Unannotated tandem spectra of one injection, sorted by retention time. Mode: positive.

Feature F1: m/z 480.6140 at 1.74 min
strong (>30%): 462.2315 463.2329 444.1992
medium (5-30%): 445.2278 398.2289 408.1537 240.1316 427.2218 426.2383 335.1249 417.1708 435.2821 278.1821 381.1371

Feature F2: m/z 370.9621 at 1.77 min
strong (>30%): 129.0454 307.1142 147.0345 259.0659 353.2118 311.2221 347.8621 309.3267 352.1099 110.9994 236.0241 223.1412 326.0244 349.3032

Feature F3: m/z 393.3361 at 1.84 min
strong (>30%): 268.1738 269.1375
medium (5-30%): 267.2188 335.2795 251.1732 376.2059 348.9532 375.2730 265.0933 211.1157 311.2904 149.0506 369.2183 281.2093

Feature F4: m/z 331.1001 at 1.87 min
strong (>30%): 313.2229
medium (5-30%): 314.1927 312.1301 295.2444 311.0952
weak (<5%): 221.0798 267.1053 314.3901 191.1617 189.1372 277.2219 273.1403 254.1553 319.9907

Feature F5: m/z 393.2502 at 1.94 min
strong (>30%): 268.1479 269.1838 376.3171 239.0549
medium (5-30%): 267.1266 335.1857 148.9582 213.1816 277.1193 265.0771 253.1154 375.3595 350.1945 375.0593

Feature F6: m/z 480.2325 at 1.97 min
strong (>30%): 462.2017
medium (5-30%): 444.1793 463.1554 445.2145 444.3893 426.2489 464.1824 284.3344 408.3811 334.1668 416.9201 378.3066
weak (<5%): 461.2110 237.9944

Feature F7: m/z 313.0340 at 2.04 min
strong (>30%): 293.9830 296.0223 256.0211 257.2429 207.2554 227.0544 229.1084 293.0603 283.1262 295.1059 243.0891 219.0842 267.9653 290.7683

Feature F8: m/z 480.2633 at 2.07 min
strong (>30%): 462.2269 444.2211
medium (5-30%): 463.2230 445.2671 416.1985 426.2845 461.3272 398.1631 250.0858 378.2722
weak (<5%): 432.9570 332.1400 464.3296 399.1861

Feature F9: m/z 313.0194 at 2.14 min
strong (>30%): 294.1805 293.1330 295.0646 257.1436 137.0467 268.1829 296.2685 277.1196 195.1428 297.0993 202.1468 238.2408 190.9600 279.1780

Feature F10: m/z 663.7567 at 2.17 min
strong (>30%): 607.3535 551.2842
medium (5-30%): 496.3205 608.3320 495.1483 552.3165 551.5640 572.9340 552.0502 609.0689 619.0577 318.0224 608.6294 495.3690

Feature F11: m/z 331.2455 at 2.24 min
strong (>30%): 313.2670
medium (5-30%): 314.1876 295.1019 191.1202 199.0779 189.1691 311.1323 296.1730 187.2283 185.0031
weak (<5%): 227.0846 312.1461 285.1927 145.0446

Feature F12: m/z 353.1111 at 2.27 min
strong (>30%): 334.1050 316.0743
medium (5-30%): 335.9932 326.6797 317.0468 334.9942 164.9876 336.3667 285.0912 324.7761 328.9916 332.1288 294.0217 289.1782

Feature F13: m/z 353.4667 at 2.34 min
strong (>30%): 335.1105 334.0187 307.1402 214.9282
medium (5-30%): 268.8661 332.1456 335.8787 165.0430 225.1154 163.2093 255.9902 196.7869 286.0215 336.1528

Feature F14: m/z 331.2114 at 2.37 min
strong (>30%): 313.2119
medium (5-30%): 314.2619 295.1615 311.2204 161.1035 274.9310 285.1628
weak (<5%): 312.1561 293.0441 299.9917 308.8312 188.9634 269.0289 255.1915

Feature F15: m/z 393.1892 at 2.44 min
strong (>30%): 268.1044 376.2668 267.0605 148.9462
medium (5-30%): 269.1599 349.2532 375.1471 279.0962 260.9096 214.1169 260.1064 291.1427 377.3464 223.1046

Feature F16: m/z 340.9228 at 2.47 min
strong (>30%): 322.0453 203.0531 321.1548 324.1417 323.1179 170.9323 322.2971 257.1468 227.9987 247.2715 221.2404 150.0530 335.2916 226.9566

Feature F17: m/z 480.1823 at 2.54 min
strong (>30%): 462.2083 444.2361 463.2509
medium (5-30%): 426.1716 401.1846 455.8590 398.1727 417.7758 221.1353 468.7729 278.0842 233.0528 347.1781 255.0929

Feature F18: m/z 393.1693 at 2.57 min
strong (>30%): 268.1329 148.9842 251.1023 269.1055
medium (5-30%): 210.9815 376.2697 309.1351 195.0797 351.3967 179.1469 278.9679 266.9861 283.1732 377.0516

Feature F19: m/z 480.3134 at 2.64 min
strong (>30%): 462.2048
medium (5-30%): 444.1911 463.2109 398.2057 445.1006 454.8609 240.1074 420.1877 264.1499 465.2662 416.0781 449.3768 338.3284 426.2447

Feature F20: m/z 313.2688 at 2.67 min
strong (>30%): 295.0757 239.1953 219.2406 109.0940 295.3440 297.1795 289.9594 213.0711
medium (5-30%): 195.0340 293.1611 296.1603 237.2831 248.8670 293.9279

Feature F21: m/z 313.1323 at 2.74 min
strong (>30%): 295.1149 201.2287 257.2173 253.0625 188.1466 123.1012 297.0850 204.9237 117.0050 293.8527 296.1348 284.9283 234.9727 239.0562

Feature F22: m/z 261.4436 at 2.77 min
strong (>30%): 186.0981 168.1593 211.2247 143.0227 241.8930 228.9510 243.2128 217.0392 246.0784 194.0748
medium (5-30%): 130.0179 198.1469 181.1632 251.1154

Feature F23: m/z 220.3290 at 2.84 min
strong (>30%): 161.1125 202.1389
medium (5-30%): 200.7725 197.9276 163.0547

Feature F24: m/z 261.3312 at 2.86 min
strong (>30%): 215.9593 243.1085 174.9905 251.9073 129.0819 145.0530 229.8342 231.9592 157.9318 185.9566 212.0012 241.0529 217.8971 242.1788

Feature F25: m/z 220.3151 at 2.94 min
strong (>30%): 202.1397 161.1337
medium (5-30%): 106.9906 149.0533 199.9595 203.9910 148.1781 165.1779 172.9590 169.9889 173.9908
weak (<5%): 172.0685

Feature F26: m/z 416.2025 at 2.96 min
strong (>30%): 245.0902 228.1156
medium (5-30%): 172.1727 227.0578 399.1050 397.2387 398.0756 246.0893 283.9724 300.9551 173.0308 380.9282
weak (<5%): 370.8302 414.3347

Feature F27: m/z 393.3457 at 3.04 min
strong (>30%): 268.1703 269.1279 375.2852
medium (5-30%): 376.3201 379.8343 376.1532 210.0841 335.2052 187.0744 211.1398 374.0022 267.0280 247.0529 294.0676

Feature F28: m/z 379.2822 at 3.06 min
strong (>30%): 334.1078 253.1934 362.2313 361.1441 159.0898 340.9877 171.0835
medium (5-30%): 185.1067 361.3717 360.3288 251.1985 195.0331 316.8924 295.1802

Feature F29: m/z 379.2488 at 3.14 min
strong (>30%): 363.1638 252.1322 171.1499 253.0963 159.0244 333.9796 361.1292 228.0218 334.2221 348.0845 372.8846 361.7720 318.3108 145.1678

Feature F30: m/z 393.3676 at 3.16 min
strong (>30%): 268.1302 269.1328 377.2171
medium (5-30%): 376.2773 239.1478 267.0991 309.2545 251.1216 227.1659 249.1609 335.2686 195.0494 361.3044 213.0343

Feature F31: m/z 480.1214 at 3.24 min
strong (>30%): 462.2227 444.2455 463.1912
medium (5-30%): 445.2029 398.2028 427.2588 426.1802 350.1235 297.2369 277.2105 382.0219 460.1422 461.7405 416.0349

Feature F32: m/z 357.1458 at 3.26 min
strong (>30%): 195.0916 133.1223 265.1222 339.1353 145.0548 295.0354 263.0081 281.0460 312.0367 127.0054 337.1602 337.9620 339.9886 189.1948

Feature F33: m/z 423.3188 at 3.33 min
strong (>30%): 405.1805 415.6985 407.2288 403.9964 358.8932 346.9801 387.0542 408.9331 405.8674 360.1469 406.1675 269.1783 404.2332 359.0282

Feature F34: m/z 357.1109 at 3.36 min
strong (>30%): 339.1049 338.2419 337.2086 269.1298 341.0864 340.1387 145.0100 195.2005 208.0456 247.1605 299.2094 251.1537 313.0306 177.1128

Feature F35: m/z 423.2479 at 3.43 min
strong (>30%): 373.4282 405.2736 405.9519 334.0866 335.1468 403.9674 379.0665 386.8343 406.2325 415.4914 376.9942 362.9601 365.1780 247.1083

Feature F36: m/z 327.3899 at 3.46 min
strong (>30%): 133.0882 177.0706 309.0231 311.1501
medium (5-30%): 308.0648 283.0791 239.1623 149.1468 309.1645 183.0528 135.0844 208.1469 252.1470 306.0218

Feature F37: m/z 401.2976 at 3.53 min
strong (>30%): 133.1007 357.1717 177.0396 145.0424 251.0977 189.1117 313.1432 383.0782
medium (5-30%): 295.0984 171.0378 195.0638 339.2208 151.0472 207.0883

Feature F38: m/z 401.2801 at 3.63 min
strong (>30%): 133.1035 145.0893 177.0907 189.0530 383.1850 251.0596 357.1574 313.1436 295.0681 195.1083 207.0602 239.0742 382.0045
medium (5-30%): 339.1605

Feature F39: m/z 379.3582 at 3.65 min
strong (>30%): 339.6803 334.0590 360.0373 309.2748 335.0512 295.1488 361.2783 362.2341 273.0216 361.0532 355.1294 316.8922 159.0799 337.0219

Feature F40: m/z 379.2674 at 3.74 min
strong (>30%): 362.1126 252.2016 319.9489 361.2108 363.2484 360.1218 360.7607 197.0491 171.1848 332.0263 266.0219 170.9749 348.1538 334.0179

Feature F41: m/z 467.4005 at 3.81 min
strong (>30%): 423.2287 448.2139 449.1816 334.0629
medium (5-30%): 450.1223 424.1934 447.1284 335.0481 434.1808 379.2269 273.1066 298.0844 360.3206 451.1781

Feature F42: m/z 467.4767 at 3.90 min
strong (>30%): 423.1674 301.9036 385.7098 361.1494 379.2548 418.1155 210.1156 442.8341 447.9904 408.1465 284.1154
medium (5-30%): 192.8655 450.1171 339.9508

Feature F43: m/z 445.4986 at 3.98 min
strong (>30%): 401.1755 133.0903 357.1490 177.0819 295.0706 239.1037 251.1147 215.0355 145.0697 427.2211
medium (5-30%): 339.1248 189.0896 171.0647 402.2553

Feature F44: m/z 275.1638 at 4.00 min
strong (>30%): 200.0313 225.0678 243.1308 164.0952 255.1355 208.0211 182.1635 140.9560 256.0555 257.9767 157.0297 257.0596 144.0782
medium (5-30%): 242.8779

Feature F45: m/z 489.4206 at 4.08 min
strong (>30%): 401.1814 177.0835 295.1442 445.1662 239.1047 145.0643 215.0467 383.0970 221.0542 189.0040
medium (5-30%): 207.0257 339.0997 357.1446 171.0558

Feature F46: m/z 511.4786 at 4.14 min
strong (>30%): 467.1263 468.1758 227.9595 335.0591
medium (5-30%): 449.0667 303.9594 267.0220 340.0221 273.0220 485.3629 349.1154 492.2262 405.1864 495.1815

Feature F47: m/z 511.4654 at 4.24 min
strong (>30%): 493.2025 469.1243 492.8990 336.0327 456.4397 412.1029 292.1469 492.0067 468.3040 491.6636 467.0901 467.2640 318.1467 239.0843

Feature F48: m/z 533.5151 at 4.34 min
strong (>30%): 177.0851 489.2026 445.2025 295.1195 283.1178 339.1695 215.0442 515.2982 401.1522 490.1563 383.1917 189.0351
medium (5-30%): 239.1358 266.1003

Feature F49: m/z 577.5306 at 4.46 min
strong (>30%): 533.2272 283.1248 239.0821 221.0540 489.2433 215.0528 189.1502 177.0786 265.0885 383.2078 339.1737 371.2600
medium (5-30%): 327.1551 251.0815

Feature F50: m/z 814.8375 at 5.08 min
strong (>30%): 797.3928
medium (5-30%): 798.3096 531.2166 532.2578 796.6516 751.8287
weak (<5%): 665.3542 795.6997 731.4488 798.4515 559.2379 753.3893 588.9117 709.3801

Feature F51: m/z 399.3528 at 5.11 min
strong (>30%): 380.1871 381.1023 377.0989 382.0329 354.0542
medium (5-30%): 371.1089 356.0892 280.0524 283.1343 171.1243 201.0419 328.1955 233.1281 389.1486

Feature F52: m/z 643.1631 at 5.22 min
strong (>30%): 558.0677 641.2206 559.0257 625.1631
medium (5-30%): 599.2118 626.0596 624.1820 623.0127 560.0045 581.2094 607.0358 504.1764 626.2341 556.2310

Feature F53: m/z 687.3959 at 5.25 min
strong (>30%): 685.3116 668.2897 558.0613 639.3088 436.0183 669.1592 581.1719 434.9684 559.0317 670.2024 559.9989 643.1342
medium (5-30%): 587.1179 556.0562

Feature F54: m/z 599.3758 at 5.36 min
strong (>30%): 555.1770 580.1875 583.2983 536.0416 548.5974 589.2312 554.7931 581.1783 537.8319 515.1368 296.1773 515.9644 504.1158
medium (5-30%): 511.1350

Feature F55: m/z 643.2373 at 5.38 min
strong (>30%): 624.0938
medium (5-30%): 625.1623 641.2177 489.1909 623.0581 581.1710 453.9641 623.2896 537.2571 626.1901 599.3647 449.1200 488.0740 462.0874

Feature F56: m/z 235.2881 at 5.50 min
strong (>30%): 191.0407 207.0455 217.1027 193.0723 165.0989 220.0241 215.0879
medium (5-30%): 161.1241 144.9593 189.0884 205.0643 191.9685 173.0521 158.9520

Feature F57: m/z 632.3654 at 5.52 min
strong (>30%): 375.9629
medium (5-30%): 377.9468 376.9828
weak (<5%): 615.9692 613.2416 609.9594 573.2017 433.9748 367.1535 584.8053 614.2461 365.1226 592.9907 381.7056

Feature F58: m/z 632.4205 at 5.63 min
strong (>30%): 614.1073 613.1212 571.0262 546.2133 593.0480 567.8683 616.1737 596.1804 375.9992 596.8750 555.1158 598.2004 398.8687 545.8313

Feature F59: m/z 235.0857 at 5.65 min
strong (>30%): 191.0639 205.0104 216.9436 161.0767 202.9889 217.1613 189.8572 176.0488 151.1275 111.0843 177.1156 192.8660 165.0098 194.8658

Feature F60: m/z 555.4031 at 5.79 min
strong (>30%): 538.1223 289.0220 536.9583 511.2102 535.9937 538.9535 537.1622 293.0704
medium (5-30%): 509.0699 539.2400 494.0130 464.0633 503.1341 536.2628

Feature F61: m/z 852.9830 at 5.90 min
strong (>30%): 706.4164 707.3802
medium (5-30%): 398.3075 708.4019 399.3790
weak (<5%): 707.5864 706.6774 560.3901 380.3720 381.3141 850.5936 561.4089 366.2558

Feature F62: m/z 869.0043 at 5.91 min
strong (>30%): 706.4058 722.3976 723.4197 398.3004 707.3745
medium (5-30%): 399.3128 724.4128 708.3875 380.2870 853.1470 848.4920
weak (<5%): 381.4111 707.7098 805.6780

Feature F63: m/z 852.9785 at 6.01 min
strong (>30%): 706.4071 707.3765
medium (5-30%): 398.3087 583.0419 708.4326 399.3127
weak (<5%): 584.0206 380.3350 832.1129 582.0598 806.1962 561.3367 381.2710 585.1362

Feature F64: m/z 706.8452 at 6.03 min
strong (>30%): 560.3317 398.3082
medium (5-30%): 561.3679 399.3031 380.3241
weak (<5%): 562.3060 400.2702 688.9365 505.9601 570.9653 483.2718 624.8659 612.0427 669.0219

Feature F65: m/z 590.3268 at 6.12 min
strong (>30%): 572.0075 510.0648 528.0396 554.0109 573.0181
medium (5-30%): 555.0029 529.0319 511.0508 556.0232 574.0215
weak (<5%): 547.1469 511.9906 488.0751 529.9871

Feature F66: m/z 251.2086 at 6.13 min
strong (>30%): 233.0346 221.0476
medium (5-30%): 207.0535 233.9895
weak (<5%): 190.9450 189.0654 205.0129 178.1783 191.1921 222.0806

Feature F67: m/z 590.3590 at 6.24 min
strong (>30%): 572.0117 528.0439 510.0381
medium (5-30%): 572.9994 554.0088 511.0252 529.0613 554.9991 573.9908 466.0594 555.9967
weak (<5%): 547.0269 488.0712 531.1942

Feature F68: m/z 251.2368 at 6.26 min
strong (>30%): 233.0288 221.0391
medium (5-30%): 207.0693
weak (<5%): 234.0470 189.0129 231.1971 206.0219 190.9792 192.9987 205.0113 208.9730 179.0949 150.9825 219.0510

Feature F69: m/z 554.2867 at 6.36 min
strong (>30%): 520.9821 536.9736 539.0122 536.0469 521.9860 502.9814
medium (5-30%): 493.0253 538.0035 507.9900 517.9783 474.9715 507.0069 535.0251 233.0210

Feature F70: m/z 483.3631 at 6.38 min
strong (>30%): 465.0411 233.0131 466.0901
medium (5-30%): 245.0293 263.0586 467.0502 439.0739 234.0504 206.0776 177.1132 235.0193 451.0515 464.6791
weak (<5%): 421.1116

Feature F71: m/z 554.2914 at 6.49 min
strong (>30%): 537.0557 521.0118 442.1076 536.1329 535.2151 521.9562 538.9960
medium (5-30%): 538.1234 502.9978 508.0084 494.0823 443.1524 493.0476 461.0948

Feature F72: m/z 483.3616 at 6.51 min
strong (>30%): 465.1795 467.2186 466.0971 464.1192
medium (5-30%): 439.1210 449.0324 446.0780 453.2863 245.0967 341.1218 339.1659 413.1327 421.9966 463.3073

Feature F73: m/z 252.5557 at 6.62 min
strong (>30%): 191.0647 233.0264 217.0539 235.0654
medium (5-30%): 207.0452 205.1177 223.0593 215.0214 173.1115 221.0427 216.0290 234.0446
weak (<5%): 209.0315 205.8738

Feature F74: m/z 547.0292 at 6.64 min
strong (>30%): 475.1552 527.1511
medium (5-30%): 487.1559 476.1631 529.2389 528.2017 457.1561 517.2710 469.2008 488.1265 447.1717
weak (<5%): 530.2491 477.1520 401.1432

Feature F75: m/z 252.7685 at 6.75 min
strong (>30%): 233.0590 205.0270
medium (5-30%): 217.0566 191.0805 235.0407 215.0639 234.0114 222.9966 207.0535 221.0257
weak (<5%): 177.0735 216.0462 206.0939 195.1636

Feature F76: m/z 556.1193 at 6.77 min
strong (>30%): 536.2933 537.2350 539.0764 538.1322
medium (5-30%): 511.0934 478.9833 389.2205 508.1093 525.9059 518.3396 539.8832 520.0709 495.2311 512.0522

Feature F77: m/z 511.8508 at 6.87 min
strong (>30%): 387.1852 403.1607 495.2165 423.1996 465.1981 411.2233 483.2024
medium (5-30%): 393.1740 388.1360 317.1067 425.2283 385.1781 493.1750 404.0923

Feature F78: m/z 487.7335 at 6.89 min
strong (>30%): 469.1843
medium (5-30%): 451.1956 470.2148 471.2434 345.1660 452.1512 433.2239 453.2523 371.1641 363.1748 468.3681 429.1846 343.1193
weak (<5%): 215.1079

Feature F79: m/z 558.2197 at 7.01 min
strong (>30%): 515.0508 470.1937
medium (5-30%): 496.1999 541.0785 471.1728 514.1758 516.1544 517.0999 518.0657 497.2320 515.7753 516.5330 535.2726 517.4054

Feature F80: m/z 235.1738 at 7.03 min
strong (>30%): 207.0586 191.0851 220.0439 189.0649 193.0601
medium (5-30%): 217.0667 165.0548 163.1106 159.0581 176.1300 131.1327 175.0634 192.0666 135.0991

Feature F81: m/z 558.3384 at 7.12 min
strong (>30%): 470.0899 515.0468 496.0572 471.0805
medium (5-30%): 516.2293 514.1052 519.7787 517.1457 517.4484 497.1066 518.9825 540.0855 541.0839 524.9089

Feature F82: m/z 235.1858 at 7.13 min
strong (>30%): 207.0966 220.0258 191.0714 189.1059
medium (5-30%): 163.0805 192.9970 161.0477 159.0803 151.0060 165.0303 131.0814 137.0840 204.9283 217.1254

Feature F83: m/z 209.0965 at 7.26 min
strong (>30%): 191.0466
medium (5-30%): 163.0505 165.1202 139.0599 180.1157
weak (<5%): 176.0231 179.0221 166.9908 133.0771 146.9594 189.9898 134.0807 151.0216 149.1160

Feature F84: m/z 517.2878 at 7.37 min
strong (>30%): 499.2473 500.2609
medium (5-30%): 419.1924 455.1817 498.2443 437.2113 481.2004 456.2121 215.1915 447.1942 420.2731 393.1618 402.2576 267.0749

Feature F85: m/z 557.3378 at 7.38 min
strong (>30%): 539.2024 513.1989 540.2049 499.1875
medium (5-30%): 496.2064 470.0991 538.0428 538.3406 353.2287 495.2157 435.1716 520.1110 541.1647 512.2310

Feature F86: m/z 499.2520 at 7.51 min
strong (>30%): 481.2370 387.1355 479.2434 482.2245 480.3054 250.1231
medium (5-30%): 252.0239 437.2127 483.2688 419.2038 388.1825 297.1001 429.0847 323.1412

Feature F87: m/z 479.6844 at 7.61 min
strong (>30%): 409.1508 349.1058 421.1851
medium (5-30%): 410.1318 462.2069 321.0769 411.1620 463.2610 350.1422 444.2220 461.2723 443.2060 449.1713 450.2759

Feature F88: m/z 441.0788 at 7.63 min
strong (>30%): 421.2079 423.2615
medium (5-30%): 422.2644 393.1873 405.2140 283.1129 281.1026 353.1783 395.2027 267.0677 424.2555 351.1787 403.2251 211.0755

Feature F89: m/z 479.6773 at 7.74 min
strong (>30%): 349.1285
medium (5-30%): 462.2251 321.1613 350.1269 463.1761 444.2264 461.2362 460.2080 227.1470 409.1324 253.0248
weak (<5%): 281.0701 407.2649 442.2975

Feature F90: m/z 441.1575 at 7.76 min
strong (>30%): 423.2273 421.2404 422.2236 269.1180 265.1350
medium (5-30%): 405.2482 283.0948 393.2194 211.1327 299.1500 424.1169 285.1183 335.1476 173.1827

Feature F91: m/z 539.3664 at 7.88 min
strong (>30%): 367.1042 521.2375 341.0734 520.2590 523.2092 522.0306
medium (5-30%): 503.1839 393.1596 494.0593 520.4217 438.1699 305.1998 522.3538 397.3049

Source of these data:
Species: Fungi
Mass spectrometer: amaZon X
Preparation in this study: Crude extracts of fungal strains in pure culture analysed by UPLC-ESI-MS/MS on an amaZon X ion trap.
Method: UPLC-ESI-MS/MS, amaZon X
Material: crude extract of pure fungal culture
Setting: root endosphere isolate
Dataset: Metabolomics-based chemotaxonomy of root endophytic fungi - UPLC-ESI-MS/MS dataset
